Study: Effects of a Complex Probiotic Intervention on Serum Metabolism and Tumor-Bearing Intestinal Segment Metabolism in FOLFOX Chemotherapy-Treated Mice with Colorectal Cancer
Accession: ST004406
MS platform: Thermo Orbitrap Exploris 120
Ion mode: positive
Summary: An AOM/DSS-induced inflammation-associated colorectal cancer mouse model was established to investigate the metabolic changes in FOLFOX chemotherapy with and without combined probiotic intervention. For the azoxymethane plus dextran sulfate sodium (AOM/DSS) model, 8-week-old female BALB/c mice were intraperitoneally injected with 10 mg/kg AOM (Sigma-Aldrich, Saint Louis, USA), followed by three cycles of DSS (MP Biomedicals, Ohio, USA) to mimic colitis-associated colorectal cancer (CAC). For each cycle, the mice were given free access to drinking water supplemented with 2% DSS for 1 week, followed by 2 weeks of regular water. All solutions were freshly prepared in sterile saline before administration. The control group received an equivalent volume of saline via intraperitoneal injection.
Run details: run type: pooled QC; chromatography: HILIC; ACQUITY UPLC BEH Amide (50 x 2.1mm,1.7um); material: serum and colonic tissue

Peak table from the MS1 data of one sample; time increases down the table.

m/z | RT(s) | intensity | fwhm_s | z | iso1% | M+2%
234.840 | 184 | 2.3e5 | 6 | - | - | -
514.699 | 184 | 2.3e5 | 6 | - | - | -
452.700 | 184 | 2.2e5 | 6 | - | - | -
360.995 | 184 | 2.2e5 | 2 | - | - | -
176.008 | 184 | 1.9e5 | 5 | - | - | -
396.790 | 184 | 1.5e5 | 6 | - | - | -
476.744 | 184 | 1.5e5 | 3 | - | - | -
467.807 | 184 | 1.4e5 | 3 | - | - | -
674.675 | 184 | 1.4e5 | 2 | - | - | -
195.881 | 184 | 1.3e5 | 8 | - | - | -
432.841 | 184 | 1.2e5 | 3 | - | - | -
516.698 | 184 | 1.2e5 | 3 | - | - | -
416.742 | 184 | 1.1e5 | 6 | - | - | -
318.783 | 184 | 9.5e4 | 3 | - | - | -
277.105 | 184 | 9.2e4 | 9 | - | - | -
160.901 | 185 | 9.0e5 | 9 | - | - | -
298.814 | 185 | 2.8e5 | 6 | - | - | -
196.952 | 185 | 2.6e5 | 10 | - | - | -
576.698 | 185 | 2.0e5 | 3 | 1 | 30 | -
415.739 | 185 | 1.7e5 | 7 | - | - | -
285.083 | 185 | 1.5e5 | 4 | - | - | -
354.780 | 185 | 1.3e5 | 4 | - | - | -
162.900 | 185 | 1.3e5 | 9 | - | - | -
184.133 | 185 | 1.1e5 | 2 | - | - | -
333.793 | 185 | 1.1e5 | 3 | - | - | -
300.811 | 185 | 8.4e4 | 4 | - | - | -
201.984 | 185 | 6.4e4 | 3 | - | - | -
102.091 | 186 | 1.4e6 | 9 | - | - | -
70.065 | 186 | 1.0e6 | 10 | 1 | 6 | -
293.113 | 186 | 1.7e5 | 4 | - | - | -
78.956 | 186 | 1.3e5 | 7 | - | - | -
216.868 | 186 | 1.3e5 | 5 | - | - | -
105.110 | 186 | 1.1e5 | 9 | - | - | -
145.108 | 186 | 1.1e5 | 9 | - | - | -
436.726 | 186 | 7.0e4 | 4 | - | - | -
334.864 | 186 | 6.6e4 | 4 | - | - | -
214.039 | 186 | 6.2e4 | 4 | - | - | -
141.066 | 187 | 1.7e6 | 6 | 1 | 6 | -
174.124 | 187 | 1.3e6 | 3 | - | - | -
174.113 | 187 | 8.8e5 | 3 | - | - | -
229.155 | 187 | 4.2e5 | 9 | - | - | -
189.087 | 187 | 3.7e5 | 3 | - | - | -
241.155 | 187 | 3.4e5 | 9 | - | - | -
98.071 | 187 | 2.4e5 | 9 | - | - | -
373.133 | 187 | 1.7e5 | 4 | - | - | -
123.055 | 187 | 1.1e5 | 2 | - | - | -
130.050 | 187 | 1.0e5 | 6 | - | - | -
193.962 | 187 | 7.3e4 | 4 | - | - | -
135.121 | 187 | 7.3e4 | 12 | - | - | -
88.022 | 187 | 6.2e4 | 12 | - | - | -
144.102 | 187 | 1.2e5 | 6 | - | - | -
310.176 | 187 | 8.2e4 | 4 | - | - | -
158.973 | 187 | 6.0e4 | 12 | - | - | -
87.067 | 187 | 6.0e4 | 6 | - | - | -
117.102 | 187 | 5.7e4 | 9 | - | - | -
199.999 | 188 | 1.1e5 | 12 | - | - | -
160.097 | 188 | 1.0e5 | 9 | - | - | -
95.060 | 188 | 9.1e4 | 6 | - | - | -
168.077 | 188 | 8.3e4 | 7 | - | - | -
257.124 | 188 | 6.3e4 | 4 | - | - | -
213.123 | 188 | 5.9e4 | 6 | - | - | -
89.071 | 189 | 2.1e5 | 8 | - | - | -
228.160 | 189 | 1.9e5 | 4 | - | - | -
202.119 | 189 | 1.8e5 | 8 | - | - | -
199.001 | 189 | 1.7e5 | 12 | - | - | -
110.071 | 189 | 1.7e5 | 4 | - | - | -
100.076 | 189 | 9.6e4 | 8 | - | - | -
171.076 | 189 | 8.9e4 | 7 | - | - | -
180.102 | 189 | 8.9e4 | 5 | - | - | -
116.986 | 189 | 8.3e4 | 11 | - | - | -
156.077 | 189 | 7.7e4 | 6 | - | - | -
133.032 | 189 | 7.5e4 | 9 | - | - | -
158.154 | 189 | 6.4e4 | 7 | - | - | -
162.113 | 190 | 1.8e6 | 3 | - | - | -
130.098 | 190 | 1.4e6 | 9 | - | - | -
111.055 | 190 | 8.4e5 | 8 | 1 | 5 | 2
74.096 | 190 | 8.0e5 | 9 | 1 | 5 | -
83.060 | 190 | 6.5e5 | 9 | 1 | 6 | -
112.087 | 190 | 3.3e5 | 8 | - | - | -
97.076 | 190 | 3.1e5 | 8 | - | - | -
131.118 | 190 | 2.7e5 | 5 | - | - | -
99.092 | 190 | 2.1e5 | 9 | - | - | -
189.160 | 190 | 1.8e5 | 8 | - | - | -
190.098 | 190 | 1.5e5 | 8 | - | - | -
197.140 | 190 | 1.4e5 | 9 | - | - | -
188.176 | 190 | 1.4e5 | 9 | - | - | -
142.086 | 190 | 1.4e5 | 8 | - | - | -
111.092 | 190 | 1.3e5 | 9 | - | - | -
87.055 | 190 | 1.0e5 | 7 | - | - | -
85.076 | 190 | 9.7e4 | 9 | - | - | -
225.207 | 190 | 9.7e4 | 9 | - | - | -
161.092 | 190 | 9.2e4 | 6 | - | - | -
199.180 | 190 | 9.1e4 | 12 | - | - | -
125.071 | 190 | 8.6e4 | 11 | - | - | -
445.184 | 190 | 8.2e4 | 8 | - | - | -
227.139 | 190 | 8.0e4 | 3 | - | - | -
231.170 | 190 | 7.5e4 | 5 | - | - | -
200.997 | 190 | 7.5e4 | 12 | - | - | -
128.082 | 190 | 7.4e4 | 8 | - | - | -
229.037 | 190 | 7.4e4 | 9 | - | - | -
125.107 | 190 | 6.1e4 | 8 | - | - | -
139.123 | 190 | 5.7e4 | 11 | - | - | -
90.055 | 191 | 1.4e6 | 3 | - | - | -
127.098 | 191 | 6.0e5 | 7 | 1 | 6 | 16
245.150 | 191 | 4.2e5 | 3 | - | - | -
101.071 | 191 | 4.0e5 | 7 | - | - | -
274.274 | 191 | 3.3e5 | 9 | 1 | 18 | -
155.043 | 191 | 2.8e5 | 2 | - | - | -
164.074 | 191 | 2.2e5 | 3 | 1 | 15 | -
114.055 | 191 | 1.9e5 | 8 | - | - | -
188.128 | 191 | 1.9e5 | 9 | - | - | -
173.071 | 191 | 1.7e5 | 7 | - | - | -
175.071 | 191 | 1.4e5 | 3 | - | - | -
144.066 | 191 | 1.2e5 | 11 | - | - | -
402.098 | 191 | 1.1e5 | 5 | - | - | -
281.090 | 191 | 1.1e5 | 7 | - | - | -
89.035 | 191 | 1.1e5 | 8 | - | - | -
140.118 | 191 | 1.0e5 | 7 | - | - | -
108.056 | 191 | 1.0e5 | 7 | - | - | -
106.086 | 191 | 9.6e4 | 7 | - | - | -
446.136 | 191 | 8.6e4 | 6 | - | - | -
203.150 | 191 | 8.3e4 | 7 | - | - | -
442.193 | 191 | 8.3e4 | 3 | - | - | -
216.134 | 191 | 8.0e4 | 7 | - | - | -
85.029 | 191 | 7.3e4 | 2 | - | - | -
279.093 | 191 | 7.3e4 | 11 | - | - | -
185.092 | 191 | 6.8e4 | 6 | - | - | -
215.139 | 191 | 6.6e4 | 7 | - | - | -
139.061 | 191 | 6.2e4 | 8 | - | - | -
233.915 | 191 | 6.1e4 | 6 | - | - | -
97.040 | 191 | 5.9e4 | 7 | - | - | -
228.196 | 191 | 5.9e4 | 10 | - | - | -
100.112 | 191 | 5.9e4 | 11 | - | - | -
290.269 | 191 | 5.7e4 | 10 | - | - | -
204.134 | 191 | 2.3e6 | 6 | 1 | 9 | -
256.082 | 191 | 1.0e6 | 2 | - | - | -
104.071 | 191 | 9.0e5 | 5 | 1 | 4 | -
175.119 | 191 | 3.9e5 | 6 | - | - | -
144.982 | 191 | 3.6e5 | 8 | - | - | -
294.037 | 191 | 3.4e5 | 2 | - | - | -
124.039 | 191 | 3.2e5 | 3 | - | - | -
86.060 | 191 | 2.7e5 | 4 | - | - | -
246.134 | 191 | 2.1e5 | 6 | - | - | -
176.128 | 191 | 2.0e5 | 3 | - | - | -
147.077 | 191 | 2.0e5 | 4 | - | - | -
75.055 | 191 | 1.8e5 | 7 | - | - | -
146.980 | 191 | 1.6e5 | 11 | - | - | -
157.097 | 191 | 1.3e5 | 3 | - | - | -
126.055 | 191 | 1.3e5 | 13 | - | - | -
185.032 | 191 | 1.2e5 | 4 | - | - | -
116.082 | 191 | 1.2e5 | 7 | - | - | -
147.113 | 191 | 1.1e5 | 12 | - | - | -
152.071 | 191 | 1.0e5 | 6 | - | - | -
179.118 | 191 | 9.8e4 | 8 | - | - | -
153.088 | 191 | 9.2e4 | 6 | - | - | -
99.055 | 191 | 8.8e4 | 9 | - | - | -
308.197 | 191 | 8.2e4 | 3 | - | - | -
148.097 | 191 | 8.0e4 | 9 | - | - | -
304.061 | 191 | 7.6e4 | 6 | - | - | -
102.055 | 191 | 7.4e4 | 12 | - | - | -
122.081 | 191 | 7.3e4 | 10 | - | - | -
200.176 | 191 | 7.2e4 | 4 | - | - | -
213.087 | 191 | 6.9e4 | 8 | - | - | -
129.066 | 191 | 6.8e4 | 7 | - | - | -
188.081 | 191 | 6.8e4 | 9 | - | - | -
85.132 | 192 | 1.7e6 | 3 | - | - | -
127.050 | 192 | 4.1e5 | 3 | - | - | -
271.140 | 192 | 2.8e5 | 3 | - | - | -
402.158 | 192 | 8.1e4 | 3 | - | - | -
214.144 | 192 | 7.2e4 | 4 | - | - | -
81.045 | 192 | 6.7e4 | 11 | - | - | -
190.107 | 193 | 9.5e5 | 3 | - | - | -
76.081 | 193 | 1.6e5 | 3 | - | - | -
280.162 | 193 | 6.3e4 | 12 | - | - | -
77.079 | 194 | 3.0e6 | 4 | 1 | 6 | -
152.142 | 194 | 5.5e5 | 3 | - | - | -
124.024 | 194 | 1.1e5 | 12 | - | - | -
684.203 | 194 | 1.1e5 | 13 | - | - | -
614.484 | 194 | 7.2e4 | 8 | 1 | 34 | -
570.457 | 194 | 6.9e4 | 10 | 1 | 39 | -
611.185 | 194 | 6.5e4 | 12 | - | - | -
540.447 | 194 | 6.2e4 | 9 | - | - | -
168.251 | 194 | 2.4e6 | 4 | - | - | -
161.198 | 194 | 3.2e5 | 3 | - | - | -
83.120 | 194 | 3.0e5 | 4 | - | - | -
167.244 | 194 | 3.0e5 | 3 | - | - | -
158.188 | 194 | 2.5e5 | 3 | - | - | -
123.088 | 194 | 1.8e5 | 3 | - | - | -
179.024 | 194 | 1.0e5 | 4 | - | - | -
526.431 | 194 | 8.6e4 | 9 | - | - | -
610.184 | 194 | 8.0e4 | 12 | - | - | -
92.037 | 194 | 7.5e4 | 13 | - | - | -
166.086 | 195 | 9.3e5 | 3 | 1 | 10 | -
146.081 | 195 | 3.4e5 | 2 | - | - | -
283.140 | 195 | 1.3e5 | 2 | - | - | -
482.405 | 195 | 6.1e4 | 9 | - | - | -
148.043 | 196 | 2.4e6 | 2 | - | - | -
143.081 | 196 | 1.8e6 | 3 | 1 | 7 | -
98.058 | 197 | 2.0e6 | 3 | - | - | -
107.114 | 197 | 1.3e6 | 2 | - | - | -
810.914 | 197 | 3.2e6 | 3 | - | - | -
438.916 | 197 | 3.0e6 | 3 | - | - | -
520.919 | 197 | 2.9e6 | 2 | - | - | -
284.972 | 197 | 1.2e6 | 8 | - | - | -
344.984 | 197 | 5.8e5 | 3 | - | - | -
93.669 | 198 | 3.3e6 | 2 | - | - | -
554.999 | 198 | 9.6e5 | 6 | - | - | -
1032.967 | 198 | 9.5e5 | 6 | - | - | -
135.003 | 198 | 8.7e5 | 8 | - | - | -
530.981 | 198 | 5.2e5 | 3 | - | - | -
1124.969 | 199 | 3.3e6 | 5 | - | - | -
744.978 | 199 | 3.2e6 | 5 | - | - | -
582.995 | 199 | 1.3e6 | 5 | - | - | -
254.983 | 199 | 1.1e6 | 7 | - | - | -
299.009 | 199 | 1.0e6 | 7 | - | - | -
474.000 | 199 | 1.0e6 | 7 | - | - | -
500.991 | 199 | 9.8e5 | 5 | - | - | -
625.985 | 199 | 9.7e5 | 3 | - | - | -
1105.002 | 199 | 8.4e5 | 3 | - | - | -
448.978 | 199 | 8.2e5 | 7 | - | - | -
228.022 | 199 | 6.3e5 | 4 | - | - | -
1153.992 | 199 | 3.2e6 | 5 | 2 | 70 | -
96.332 | 199 | 2.3e6 | 5 | - | - | -
111.892 | 199 | 2.2e6 | 3 | - | - | -
72.222 | 199 | 2.1e6 | 5 | - | - | -
76.777 | 199 | 1.7e6 | 4 | - | - | -
84.669 | 199 | 1.7e6 | 3 | - | - | -
81.333 | 199 | 1.5e6 | 4 | - | - | -
105.443 | 199 | 1.4e6 | 5 | - | - | -
666.987 | 199 | 1.3e6 | 3 | - | - | -
80.002 | 199 | 1.3e6 | 3 | - | - | -
93.781 | 199 | 1.3e6 | 3 | - | - | -
90.445 | 199 | 1.2e6 | 3 | - | - | -
89.114 | 199 | 1.2e6 | 3 | - | - | -
543.981 | 199 | 1.1e6 | 4 | - | - | -
1050.333 | 199 | 1.1e6 | 3 | - | - | -
95.000 | 199 | 1.0e6 | 3 | - | - | -
121.004 | 199 | 9.4e5 | 3 | - | - | -
99.556 | 199 | 8.2e5 | 3 | - | - | -
102.892 | 199 | 8.0e5 | 3 | - | - | -
98.225 | 199 | 7.7e5 | 3 | - | - | -
1077.668 | 199 | 7.3e5 | 3 | 3 | 99 | -
72.277 | 199 | 6.2e5 | 3 | - | - | -
87.332 | 199 | 5.7e5 | 3 | - | - | -
81.389 | 199 | 5.5e5 | 3 | - | - | -
78.220 | 199 | 5.4e5 | 3 | - | - | -
85.945 | 199 | 4.4e5 | 3 | - | - | -
599.987 | 199 | 3.7e5 | 4 | - | - | -
1113.491 | 200 | 3.5e6 | 3 | - | - | -
87.220 | 200 | 3.0e6 | 5 | - | - | -
1171.537 | 200 | 2.7e6 | 3 | 2 | 143 | -
1183.515 | 200 | 2.3e6 | 3 | - | - | -
597.512 | 200 | 1.4e6 | 3 | - | - | -
584.982 | 200 | 1.4e6 | 3 | - | - | -
85.889 | 200 | 1.2e6 | 4 | - | - | -
664.998 | 200 | 1.2e6 | 5 | - | - | -
486.488 | 200 | 1.2e6 | 4 | - | - | -
707.988 | 200 | 1.1e6 | 3 | - | - | -
1167.659 | 200 | 9.9e5 | 3 | - | - | -
1097.347 | 200 | 8.8e5 | 3 | - | - | -
76.833 | 200 | 5.9e5 | 3 | - | - | -
301.141 | 200 | 5.0e5 | 4 | - | - | -
90.500 | 200 | 4.5e5 | 3 | - | - | -
516.986 | 201 | 2.7e6 | 7 | 1 | 23 | -
1084.471 | 201 | 1.8e6 | 5 | - | - | -
104.997 | 201 | 1.7e6 | 9 | - | - | -
106.996 | 201 | 1.1e6 | 8 | - | - | -
418.988 | 201 | 8.7e5 | 7 | - | - | -
82.664 | 201 | 8.6e5 | 5 | - | - | -
91.776 | 201 | 5.6e5 | 4 | - | - | -
879.462 | 201 | 3.4e6 | 6 | - | - | -
920.464 | 201 | 3.3e6 | 6 | - | - | -
961.466 | 201 | 3.2e6 | 5 | 1 | 20 | -
1043.468 | 201 | 2.7e6 | 5 | - | - | -
1002.467 | 201 | 2.6e6 | 5 | - | - | -
1095.950 | 201 | 2.0e6 | 3 | 2 | 72 | -
104.996 | 201 | 2.0e6 | 7 | - | - | -
1055.449 | 201 | 1.6e6 | 3 | 2 | 70 | -
1177.952 | 201 | 1.4e6 | 5 | - | - | -
1002.968 | 201 | 1.1e6 | 5 | - | - | -
1137.453 | 201 | 1.1e6 | 5 | - | - | -
73.553 | 201 | 7.8e5 | 5 | - | - | -
742.967 | 202 | 3.3e6 | 7 | - | - | -
984.926 | 202 | 3.2e6 | 3 | - | - | -
1013.947 | 202 | 3.1e6 | 3 | 1 | 30 | -
498.468 | 202 | 3.0e6 | 6 | 2 | 37 | -
633.454 | 202 | 3.0e6 | 4 | - | - | -
674.455 | 202 | 3.0e6 | 5 | 2 | 42 | -
1078.909 | 202 | 2.7e6 | 3 | - | - | -
809.440 | 202 | 2.7e6 | 3 | 2 | 125 | -
850.441 | 202 | 2.6e6 | 3 | - | - | -
1025.927 | 202 | 2.6e6 | 3 | - | - | -
727.437 | 202 | 2.5e6 | 4 | 2 | 125 | -
551.451 | 202 | 2.5e6 | 4 | - | - | -
891.443 | 202 | 2.1e6 | 3 | 2 | 126 | -
932.445 | 202 | 2.1e6 | 3 | - | - | -
973.446 | 202 | 2.0e6 | 3 | 2 | 99 | -
1107.930 | 202 | 1.8e6 | 3 | - | - | -
1066.928 | 202 | 1.8e6 | 3 | - | - | -
821.420 | 202 | 1.6e6 | 3 | - | - | -
903.423 | 202 | 1.5e6 | 3 | - | - | -
862.422 | 202 | 1.5e6 | 3 | - | - | -
1014.448 | 202 | 1.5e6 | 5 | 2 | 63 | -
944.426 | 202 | 1.4e6 | 3 | - | - | -
1119.911 | 202 | 1.2e6 | 3 | - | - | -
985.427 | 202 | 1.1e6 | 3 | - | - | -
824.971 | 202 | 1.1e6 | 7 | - | - | -
906.973 | 202 | 9.3e5 | 6 | - | - | -
469.447 | 202 | 9.1e5 | 3 | - | - | -
89.883 | 202 | 7.2e5 | 3 | - | - | -
146.019 | 202 | 6.7e5 | 9 | - | - | -
943.924 | 203 | 3.3e6 | 3 | - | - | -
704.951 | 203 | 3.3e6 | 5 | 1 | 27 | -
810.914 | 203 | 3.2e6 | 4 | 1 | 27 | -
728.913 | 203 | 3.1e6 | 4 | - | - | -
873.901 | 203 | 3.1e6 | 3 | - | - | -
996.907 | 203 | 2.9e6 | 3 | - | - | -
791.898 | 203 | 2.8e6 | 3 | 1 | 30 | -
768.439 | 203 | 2.7e6 | 3 | - | - | -
540.948 | 203 | 2.6e6 | 5 | - | - | -
592.453 | 203 | 2.1e6 | 7 | - | - | -
510.449 | 203 | 2.1e6 | 4 | - | - | -
686.436 | 203 | 2.1e6 | 3 | - | - | -
955.904 | 203 | 2.0e6 | 3 | - | - | -
1037.908 | 203 | 1.9e6 | 3 | - | - | -
844.880 | 203 | 1.8e6 | 3 | - | - | -
780.419 | 203 | 1.8e6 | 3 | - | - | -
645.434 | 203 | 1.7e6 | 3 | - | - | -
739.418 | 203 | 1.7e6 | 3 | - | - | -
885.882 | 203 | 1.7e6 | 3 | - | - | -
458.945 | 203 | 1.6e6 | 6 | - | - | -
657.415 | 203 | 1.3e6 | 3 | - | - | -
698.416 | 203 | 1.3e6 | 3 | 2 | 45 | -
1049.889 | 203 | 1.3e6 | 3 | - | - | -
766.929 | 203 | 1.2e6 | 8 | - | - | -
952.941 | 203 | 1.2e6 | 3 | - | - | -
1008.888 | 203 | 1.2e6 | 3 | - | - | -
892.918 | 203 | 1.1e6 | 3 | - | - | -
563.431 | 203 | 1.1e6 | 3 | - | - | -
870.939 | 203 | 1.1e6 | 3 | - | - | -
915.405 | 203 | 1.0e6 | 3 | - | - | -
71.660 | 203 | 1.0e6 | 4 | - | - | -
80.771 | 203 | 9.3e5 | 5 | - | - | -
706.930 | 203 | 9.0e5 | 3 | - | - | -
788.933 | 203 | 8.9e5 | 3 | - | - | -
575.412 | 203 | 8.8e5 | 3 | - | - | -
669.395 | 203 | 8.1e5 | 3 | 2 | 92 | -
874.403 | 203 | 7.9e5 | 3 | - | - | -
271.973 | 203 | 6.0e5 | 8 | - | - | -
533.909 | 203 | 3.3e6 | 3 | - | - | -
462.031 | 203 | 2.9e6 | 2 | - | - | -
627.892 | 203 | 2.8e6 | 3 | - | - | -
144.985 | 203 | 2.8e6 | 9 | - | - | -
492.907 | 203 | 2.8e6 | 4 | - | - | -
709.895 | 203 | 2.7e6 | 3 | - | - | -
684.925 | 203 | 2.5e6 | 5 | - | - | -
544.034 | 203 | 2.4e6 | 2 | - | - | -
646.911 | 203 | 2.2e6 | 4 | - | - | -
774.858 | 203 | 1.9e6 | 3 | - | - | -
545.889 | 203 | 1.9e6 | 3 | - | - | -
721.876 | 203 | 1.8e6 | 3 | - | - | -
380.028 | 203 | 1.7e6 | 2 | - | - | -
598.871 | 203 | 1.7e6 | 3 | - | - | -
762.877 | 203 | 1.6e6 | 3 | - | - | -
938.863 | 203 | 1.6e6 | 3 | - | - | -
680.874 | 203 | 1.6e6 | 3 | - | - | -
403.988 | 203 | 1.5e6 | 3 | - | - | -
639.873 | 203 | 1.4e6 | 3 | - | - | -
856.861 | 203 | 1.4e6 | 3 | - | - | -
604.433 | 203 | 1.2e6 | 3 | - | - | -
812.896 | 203 | 1.1e6 | 3 | - | - | -
834.877 | 203 | 1.0e6 | 3 | - | - | -
459.921 | 203 | 9.9e5 | 2 | - | - | -
376.942 | 203 | 9.9e5 | 6 | - | - | -
481.428 | 203 | 9.3e5 | 3 | - | - | -
564.909 | 203 | 9.1e5 | 5 | - | - | -
624.929 | 203 | 8.7e5 | 5 | - | - | -
976.903 | 203 | 8.3e5 | 3 | - | - | -
894.901 | 203 | 8.3e5 | 3 | - | - | -
916.880 | 203 | 7.8e5 | 2 | - | - | -
534.410 | 203 | 6.7e5 | 3 | - | - | -
542.927 | 203 | 6.2e5 | 4 | - | - | -
872.921 | 203 | 5.8e5 | 3 | - | - | -
482.906 | 203 | 5.3e5 | 4 | - | - | -
896.879 | 203 | 4.7e5 | 3 | - | - | -
321.986 | 204 | 2.7e6 | 3 | - | - | -
216.022 | 204 | 1.7e6 | 3 | - | - | -
692.855 | 204 | 1.6e6 | 3 | - | - | -
610.852 | 204 | 1.6e6 | 4 | - | - | -
210.956 | 204 | 1.5e6 | 6 | - | - | -
651.852 | 204 | 1.4e6 | 3 | - | - | -
557.870 | 204 | 1.2e6 | 3 | - | - | -
463.886 | 204 | 1.2e6 | 3 | - | - | -
730.893 | 204 | 1.1e6 | 4 | - | - | -
626.883 | 204 | 1.1e6 | 4 | - | - | -
451.906 | 204 | 1.0e6 | 4 | - | - | -
648.890 | 204 | 8.9e5 | 4 | - | - | -
786.839 | 204 | 8.7e5 | 3 | - | - | -
516.868 | 204 | 8.3e5 | 3 | - | - | -
663.835 | 204 | 7.9e5 | 3 | - | - | -
